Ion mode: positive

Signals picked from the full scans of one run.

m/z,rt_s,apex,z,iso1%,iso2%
848.547,46,1.0e2,-,-,-
998.465,46,8.4e1,-,-,-
526.718,47,6.0e2,-,-,-
274.861,47,5.2e2,-,-,-
442.765,47,4.6e2,-,-,-
528.715,47,2.8e2,-,-,-
610.667,47,2.2e2,-,-,-
694.620,47,1.9e2,-,-,-
358.815,47,1.9e2,-,-,-
444.763,47,1.7e2,-,-,-
710.597,47,1.4e2,-,-,-
864.521,47,1.3e2,-,-,-
946.482,47,1.3e2,-,-,-
612.673,47,1.1e2,-,-,-
846.548,47,1.1e2,-,-,-
762.601,47,1.1e2,-,-,-
1168.373,47,6.9e1,-,-,-
1048.408,47,6.8e1,-,-,-
290.830,47,2.6e3,-,-,-
206.875,47,1.6e3,-,-,-
542.688,47,1.0e3,-,-,-
122.924,47,1.0e3,-,-,-
292.832,47,9.6e2,-,-,-
458.736,47,8.6e2,-,-,-
208.879,47,5.7e2,-,-,-
544.685,47,5.7e2,-,-,-
460.736,47,3.9e2,-,-,-
124.925,47,2.1e2,-,-,-
190.909,47,2.1e2,-,-,-
716.552,47,1.8e2,-,-,-
374.786,47,1.7e2,-,-,-
700.582,47,1.7e2,-,-,-
784.530,47,1.6e2,-,-,-
862.527,47,1.5e2,-,-,-
294.831,47,1.4e2,-,-,-
718.557,47,1.3e2,-,-,-
276.862,47,1.3e2,-,-,-
1116.381,47,1.0e2,-,-,-
954.442,47,1.0e2,-,-,-
1052.378,47,8.7e1,-,-,-
1084.406,47,7.3e1,-,-,-
543.698,48,8.5e1,-,-,-
207.885,48,7.4e1,-,-,-
1046.404,48,7.0e1,-,-,-
210.878,48,6.5e1,-,-,-
212.841,49,3.4e2,-,-,-
214.841,49,8.7e1,-,-,-
171.014,49,5.7e2,-,-,-
185.029,49,3.9e2,-,-,-
175.116,49,1.3e2,-,-,-
105.114,49,1.0e2,-,-,-
147.076,50,3.1e2,-,-,-
174.890,50,1.9e2,-,-,-
133.062,50,1.8e2,-,-,-
134.047,50,7.9e1,-,-,-
148.057,51,5.4e2,-,-,-
130.049,51,4.0e2,1,9,-
102.058,51,1.1e2,-,-,-
104.074,51,9.7e1,-,-,-
215.011,52,1.2e2,-,-,-
219.020,53,1.8e2,-,-,-
203.047,53,8.5e1,-,-,-
138.053,54,3.5e2,1,12,-
456.085,54,9.1e1,-,-,-
197.002,54,7.5e1,-,-,-
293.047,55,5.0e2,-,-,-
116.071,55,3.9e2,-,-,-
247.032,55,1.4e2,-,-,-
516.967,55,7.8e1,-,-,-
265.006,55,6.4e1,-,-,-
543.089,56,7.2e2,-,-,-
365.083,56,5.7e2,1,18,-
263.005,56,3.9e2,-,-,-
723.133,56,2.7e2,-,-,-
707.158,56,1.4e2,-,-,-
523.150,56,8.3e1,-,-,-
885.163,56,6.4e1,-,-,-
383.054,57,6.2e2,-,-,-
325.094,57,4.4e2,-,-,-
335.045,57,3.3e2,-,-,-
276.106,57,3.3e2,-,-,-
127.039,57,2.2e2,-,-,-
145.050,57,1.7e2,-,-,-
738.083,57,1.6e2,-,-,-
123.058,57,9.4e1,-,-,-
712.136,57,9.3e1,-,-,-
163.059,57,9.0e1,-,-,-
279.036,57,8.1e1,-,-,-
348.049,57,6.0e2,-,-,-
739.098,57,1.1e2,-,-,-
558.042,57,9.8e1,-,-,-
396.013,57,9.3e1,-,-,-
514.082,57,8.4e1,-,-,-
837.060,58,8.2e1,-,-,-
275.983,58,7.2e1,-,-,-
130.052,58,6.3e1,-,-,-
247.036,59,9.1e1,-,-,-
118.090,61,8.0e1,-,-,-
118.087,62,6.3e1,-,-,-
277.959,67,9.9e1,-,-,-
118.088,78,1.2e2,-,-,-
348.049,78,6.8e2,1,15,-
277.021,79,8.4e1,-,-,-
185.003,81,6.3e1,-,-,-
185.006,81,7.0e1,-,-,-
150.061,85,1.2e2,-,-,-
133.032,86,7.4e1,-,-,-
242.981,88,1.4e2,-,-,-
462.951,88,1.4e2,-,-,-
461.939,88,8.8e1,-,-,-
405.960,88,7.5e1,-,-,-
113.027,88,7.5e1,-,-,-
125.028,88,6.3e1,-,-,-
169.010,89,2.7e2,-,-,-
222.055,89,9.3e1,-,-,-
227.009,89,8.3e1,-,-,-
141.019,89,8.1e1,-,-,-
113.025,89,7.6e1,-,-,-
143.035,89,7.0e1,-,-,-
337.071,89,1.8e2,2,27,-
393.959,90,2.7e2,-,-,-
437.944,90,2.4e2,-,-,-
129.019,90,2.3e2,-,-,-
438.952,90,2.2e2,-,-,-
139.003,90,2.0e2,-,-,-
408.996,90,1.1e2,-,-,-
111.010,90,7.5e1,-,-,-
157.011,90,6.4e1,-,-,-
165.053,102,1.6e2,-,-,-
123.046,102,1.7e2,1,11,-
141.961,105,7.4e1,-,-,-
141.961,109,7.0e1,-,-,-
330.044,109,7.9e1,-,-,-
113.037,111,8.5e1,-,-,-
182.075,113,4.8e2,-,-,-
165.051,113,3.2e2,1,12,-
307.062,113,2.3e2,2,29,-
136.077,113,1.8e2,-,-,-
613.116,113,1.5e2,-,-,-
123.045,113,8.0e1,-,-,-
484.083,113,6.4e1,-,-,-
307.065,113,2.6e2,2,26,-
613.106,113,1.4e2,-,-,-
346.037,113,9.6e1,-,-,-
308.069,113,7.1e1,-,-,-
101.027,114,1.1e2,-,-,-
289.960,114,6.7e1,-,-,-
132.102,118,3.1e2,1,9,-
269.097,119,2.5e2,-,-,-
132.100,123,4.6e2,-,-,-
152.057,123,7.4e1,-,-,-
158.963,134,7.5e1,-,-,-
158.960,139,7.6e1,-,-,-
158.962,150,8.5e1,1,6,-
120.079,153,5.5e2,-,-,-
121.086,153,8.6e1,-,-,-
220.111,162,2.0e2,-,-,-
158.961,166,9.7e1,-,-,-
158.962,178,8.5e1,-,-,-
501.087,183,6.6e1,-,-,-
448.166,189,2.0e2,1,26,-
188.065,192,4.6e2,-,-,-
205.091,192,1.6e2,-,-,-
231.162,201,8.6e1,-,-,-
581.099,216,3.2e3,1,33,-
582.106,228,2.5e3,1,30,7
580.096,228,1.5e2,-,-,-
563.093,228,1.2e2,-,-,-
603.082,228,8.9e1,-,-,-
1215.099,228,7.8e1,-,-,-
608.050,228,6.8e1,-,-,-
613.088,228,1.1e2,-,-,-
1161.169,228,1.0e2,1,52,-
579.091,228,8.9e1,-,-,-
581.099,232,3.3e3,-,-,-
245.175,232,6.6e1,-,-,-
565.105,233,3.1e3,1,35,9
665.025,235,1.2e2,-,-,-
664.015,235,1.1e2,-,-,-
610.099,235,9.5e1,-,-,-
643.093,235,7.3e1,-,-,-
611.106,236,4.5e3,1,34,10
449.076,236,1.1e2,-,-,-
595.120,240,9.8e1,-,-,-
618.021,243,7.4e1,-,-,-
566.112,244,3.0e3,1,30,7
547.099,244,2.4e2,-,-,-
1129.193,244,1.0e2,-,-,-
245.176,244,1.0e2,-,-,-
1182.103,244,9.7e1,-,-,-
587.091,244,9.5e1,-,-,-
618.006,244,6.7e1,-,-,-
340.053,245,5.3e2,-,-,-
437.963,245,1.1e2,-,-,-
729.984,245,1.1e2,-,-,-
730.990,245,8.6e1,-,-,-
433.989,246,7.7e1,-,-,-
449.072,247,1.1e3,1,29,-
568.113,249,7.5e1,-,-,-
565.105,250,3.8e3,1,37,10
547.100,250,1.5e2,-,-,-
587.091,250,7.2e1,-,-,-
595.117,253,7.5e2,-,-,-
235.162,256,1.1e3,-,-,-
236.170,256,3.4e2,-,-,-
617.104,257,6.6e1,-,-,-
595.111,257,4.6e3,1,36,10
649.025,257,1.1e2,-,-,-
757.131,263,2.8e3,1,41,10
760.152,263,1.0e2,-,-,-
565.111,263,9.3e1,-,-,-
787.136,265,2.1e3,1,36,14
678.027,265,1.1e2,-,-,-
625.119,265,5.2e3,1,36,11
482.201,265,2.0e2,-,-,-
679.041,266,9.6e1,1,43,-
535.104,266,2.0e2,-,-,-
480.190,267,2.2e2,-,-,-
653.080,271,7.4e1,-,-,-
683.090,271,3.9e2,1,30,-
433.087,273,1.9e2,-,-,-
158.961,274,1.0e2,-,-,-
339.050,279,1.8e2,1,29,-
503.154,279,2.8e2,1,24,-
311.112,279,8.3e1,-,-,-
341.121,279,7.1e1,-,-,-
520.153,279,7.0e1,-,-,-
323.113,279,6.6e1,-,-,-
758.136,280,6.8e1,1,27,-
757.124,280,1.1e2,-,-,-
147.044,281,6.8e1,-,-,-
463.094,283,1.8e2,-,-,-
449.081,284,1.2e2,-,-,-
339.054,285,8.1e1,-,-,-
321.044,286,9.9e1,-,-,-
801.154,291,3.9e3,1,39,13
744.159,291,8.0e1,-,-,-
741.137,292,2.5e3,1,40,10
331.063,292,3.3e2,1,16,-
493.097,292,3.2e2,-,-,-
771.146,292,6.2e3,1,36,12
825.060,292,9.4e1,-,-,-
655.131,294,1.8e2,1,32,-
639.138,302,7.0e2,1,30,8
609.130,304,7.1e1,-,-,-
577.109,305,2.8e2,1,31,9
625.122,307,1.6e2,-,-,-
741.139,307,2.7e2,1,42,-
801.155,308,6.2e1,-,-,-
771.147,310,2.5e2,1,36,-
799.093,311,6.5e1,-,-,-
353.070,315,1.4e2,-,-,-
859.116,316,3.4e2,-,-,-
331.065,317,6.7e1,-,-,-
493.089,318,3.5e3,1,35,-
985.171,318,4.8e2,1,46,16
353.066,318,1.4e2,1,24,-
1038.079,318,7.8e1,-,-,-
492.091,318,9.5e1,-,-,-
829.106,319,9.8e1,1,43,-
463.090,319,2.5e2,-,-,-
493.099,331,3.2e2,1,22,-
719.159,332,3.7e2,1,39,-
689.152,332,2.9e2,-,-,-
515.111,332,1.2e2,-,-,-
801.160,340,1.2e2,-,-,-
689.148,343,3.0e2,1,39,11
130.969,343,7.2e1,-,-,-
411.011,347,1.3e2,-,-,-
158.961,350,1.2e2,-,-,-
557.123,350,1.2e2,-,-,-
113.968,368,7.0e1,-,-,-
801.142,384,9.8e1,-,-,-
761.162,384,8.7e2,1,42,11
557.124,384,4.1e2,1,29,-
796.195,384,1.9e2,1,36,-
158.963,384,1.3e2,-,-,-
873.104,384,8.0e1,1,39,-
130.969,389,7.9e1,1,10,-
158.961,406,1.4e2,-,-,-
113.967,412,6.4e1,-,-,-
130.968,422,6.2e1,-,-,-
331.063,425,3.0e2,1,24,-
527.113,426,1.4e2,-,-,-
195.134,429,9.7e1,-,-,-
276.194,429,6.3e1,-,-,-
275.188,430,4.2e2,-,-,-
351.195,430,2.7e2,-,-,-
293.197,430,2.5e2,1,20,-
710.308,430,1.4e2,-,-,-
711.309,430,1.2e2,-,-,-
364.111,430,1.2e2,-,-,-
527.117,438,8.6e1,-,-,-
130.969,439,6.9e1,-,-,-
353.210,456,3.0e2,1,24,-
295.213,456,2.8e2,1,21,-
277.206,456,2.1e2,1,18,-
714.342,456,1.8e2,1,72,25
195.133,456,1.8e2,1,17,-
385.144,456,8.5e1,-,-,-
307.077,456,7.3e1,-,-,-
149.134,456,7.0e1,-,-,-
266.050,456,6.7e1,-,-,-
279.081,461,9.2e1,-,-,-
179.137,462,3.6e2,1,17,-
161.130,462,2.6e2,1,17,-
482.199,462,2.1e2,-,-,-
197.148,462,1.2e2,-,-,-
269.072,462,1.2e2,-,-,-
179.140,462,3.5e2,1,18,-
238.058,462,1.1e2,-,-,-
483.206,462,1.1e2,-,-,-
271.076,462,6.8e1,-,-,-
113.968,467,6.8e1,1,16,-
550.265,476,7.4e1,-,-,-
549.268,477,2.6e2,1,40,-
567.274,477,1.4e2,1,37,-
531.258,477,6.5e1,-,-,-
301.239,477,9.0e1,-,-,-
130.970,488,6.8e1,-,-,-
228.191,498,7.0e1,-,-,-
130.969,506,6.5e1,-,-,-
387.155,546,7.9e2,1,29,6
105.074,546,1.0e2,-,-,-
474.216,546,6.7e1,-,-,-
432.210,546,2.7e2,1,33,-
418.196,546,1.5e2,-,-,-
404.181,546,8.5e1,-,-,-
121.067,546,6.5e1,-,-,-
112.019,603,6.4e1,-,-,-
337.219,609,8.7e1,1,17,-
337.216,615,8.1e1,-,-,-
659.307,618,9.1e1,-,-,-
699.298,618,2.0e2,1,42,-
497.273,618,1.0e2,1,36,-
730.224,618,8.0e1,1,67,-
694.345,619,1.2e2,1,46,-
497.280,619,1.0e2,-,-,-
381.240,623,7.6e1,-,-,-
476.245,625,2.0e2,1,33,-
518.284,629,1.0e3,1,32,-
699.299,635,1.3e2,1,44,-
694.343,635,8.8e1,1,38,-
353.250,635,1.8e2,1,24,-
476.246,640,1.7e2,1,28,-
518.285,643,4.6e2,1,32,-
158.963,656,7.2e1,-,-,-
277.204,658,3.1e2,1,18,-
527.200,668,1.6e2,1,27,-
1009.414,668,7.3e1,-,-,-
333.223,669,6.2e2,1,28,-
505.222,669,1.8e2,1,31,-
487.211,669,1.5e2,-,-,-
469.201,669,7.3e1,1,26,-
478.258,673,6.7e2,1,24,7
337.258,674,7.2e1,-,-,-
452.208,676,7.1e1,-,-,-
520.296,676,2.0e3,1,33,6
542.281,676,7.7e1,-,-,-
579.234,679,2.1e2,-,-,-
579.241,679,2.1e2,1,34,-
537.263,681,9.4e1,1,37,-
353.249,682,1.5e2,-,-,-
522.245,683,2.3e2,-,-,-
487.212,689,1.6e2,1,26,22
478.259,689,5.0e2,1,26,6
333.224,690,1.0e2,-,-,-
335.241,691,2.3e2,-,-,-
336.240,691,6.7e1,-,-,-
520.299,692,1.1e3,1,31,-
537.264,697,1.2e2,1,44,-
353.251,697,1.7e2,1,21,-
337.256,702,7.8e1,-,-,-
279.220,707,8.7e1,1,30,-
335.243,715,7.5e1,-,-,-
454.265,728,9.9e1,-,-,-
277.168,730,7.4e1,-,-,-
496.303,731,4.9e2,1,29,-
522.314,736,2.5e2,-,-,-
523.324,736,8.1e1,-,-,-
522.318,752,9.8e1,1,27,-
337.255,778,1.5e2,-,-,-
337.259,796,6.5e1,-,-,-
100.512,812,6.4e1,-,-,-
465.229,815,2.7e2,-,-,-
505.217,815,2.3e2,1,28,-
447.221,815,2.1e2,-,-,-
311.240,816,6.8e2,1,26,-
483.238,816,1.1e2,1,29,-
539.151,816,1.5e2,1,43,47
965.444,816,9.8e1,-,-,-
270.086,819,6.8e1,-,-,-
139.989,827,7.3e1,-,-,-
143.961,835,7.1e1,-,-,-
184.983,842,6.4e1,-,-,-
279.218,849,7.5e1,-,-,-
184.984,865,8.1e1,-,-,-
256.253,877,7.9e1,-,-,-
465.229,878,1.7e2,-,-,-
505.221,879,1.1e2,-,-,-
